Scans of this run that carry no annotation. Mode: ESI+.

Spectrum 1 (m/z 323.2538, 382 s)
mass/charge | Relative intensity
--- | ---
305.2532 | 0.079
321.1512 | 0.097
323.2513 | 1.000

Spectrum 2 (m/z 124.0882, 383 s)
mass/charge | Relative intensity
--- | ---
123.0515 | 0.130
123.0931 | 0.302
123.9639 | 0.199
124.0455 | 0.150
124.0863 | 1.000

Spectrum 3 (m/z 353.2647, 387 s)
mass/charge | Relative intensity
--- | ---
80.9458 | 0.102
107.0545 | 0.085
171.1035 | 0.118
175.1055 | 0.087
222.8779 | 0.098
249.1160 | 0.035
262.8864 | 0.057
267.2308 | 0.075
286.2600 | 0.089
289.1101 | 0.163
293.1768 | 0.061
295.0715 | 0.069
297.1534 | 0.104
321.2511 | 0.071
329.3271 | 0.116
331.3053 | 0.047
351.2682 | 0.122
353.2640 | 1.000

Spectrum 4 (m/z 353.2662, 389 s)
mass/charge | Relative intensity
--- | ---
165.1662 | 0.125
181.0915 | 0.086
195.2016 | 0.066
223.0368 | 0.048
227.1219 | 0.066
230.1356 | 0.143
289.1084 | 0.112
290.8069 | 0.058
296.1807 | 0.092
305.2755 | 0.082
313.0355 | 0.068
313.2986 | 0.084
314.0117 | 0.076
329.3211 | 0.030
331.2936 | 0.070
331.3272 | 0.068
332.2972 | 0.064
335.2923 | 0.060
351.2514 | 0.066
353.2649 | 1.000

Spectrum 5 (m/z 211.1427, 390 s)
mass/charge | Relative intensity
--- | ---
86.0960 | 0.116
137.0922 | 0.077
146.0244 | 0.054
150.0619 | 0.081
155.1666 | 0.058
183.1442 | 0.116
211.1400 | 1.000

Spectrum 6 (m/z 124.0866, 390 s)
mass/charge | Relative intensity
--- | ---
111.3626 | 0.125
124.0876 | 1.000

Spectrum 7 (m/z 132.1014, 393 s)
mass/charge | Relative intensity
--- | ---
86.0961 | 0.921
121.9656 | 0.213
132.1035 | 1.000

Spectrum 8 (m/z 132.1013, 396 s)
mass/charge | Relative intensity
--- | ---
86.0990 | 0.516
132.1015 | 1.000

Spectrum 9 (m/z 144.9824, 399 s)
mass/charge | Relative intensity
--- | ---
102.9693 | 0.156
103.9492 | 0.090
118.9837 | 0.170
121.9307 | 0.149
121.9663 | 1.000
123.9611 | 0.162
131.9634 | 0.215
132.9691 | 0.106
144.9801 | 0.783

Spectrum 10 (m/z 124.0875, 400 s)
mass/charge | Relative intensity
--- | ---
123.0936 | 0.066
123.9626 | 0.334
124.0306 | 0.229
124.0860 | 1.000

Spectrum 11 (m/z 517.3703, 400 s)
mass/charge | Relative intensity
--- | ---
217.1221 | 0.049
229.1587 | 0.035
283.0775 | 0.017
323.2431 | 0.030
341.1783 | 0.031
481.3450 | 0.039
494.9291 | 0.037
495.2139 | 0.026
503.1797 | 0.022
515.2962 | 0.026
517.3663 | 1.000

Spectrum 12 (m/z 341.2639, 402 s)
mass/charge | Relative intensity
--- | ---
97.0979 | 0.102
128.0705 | 0.037
182.1678 | 0.035
184.9992 | 0.035
264.2010 | 0.094
270.1119 | 0.084
283.3110 | 0.106
284.0206 | 0.106
299.1664 | 0.094
301.1458 | 0.075
339.0767 | 0.069
339.1481 | 0.033
339.2470 | 0.057
341.2679 | 1.000

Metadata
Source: Staphylococcus epidermidis
MS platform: maXis
Study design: Staphylococcus strains isolated from healthy human skin were cultured and their extracts analysed by LC-MS/MS. The data were used to find non-ribosomal peptides (e.g. lugdunin) by matching spectra to genomes. Some extracts were cleaned with a phospholipid removal kit and others were not.
This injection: extract: methanol; medium: Tryptic Soy Broth; material: bacterial culture supernatant extract; setting: healthy human skin isolate
Title: Staphylococcus healthy skin isolates
Repository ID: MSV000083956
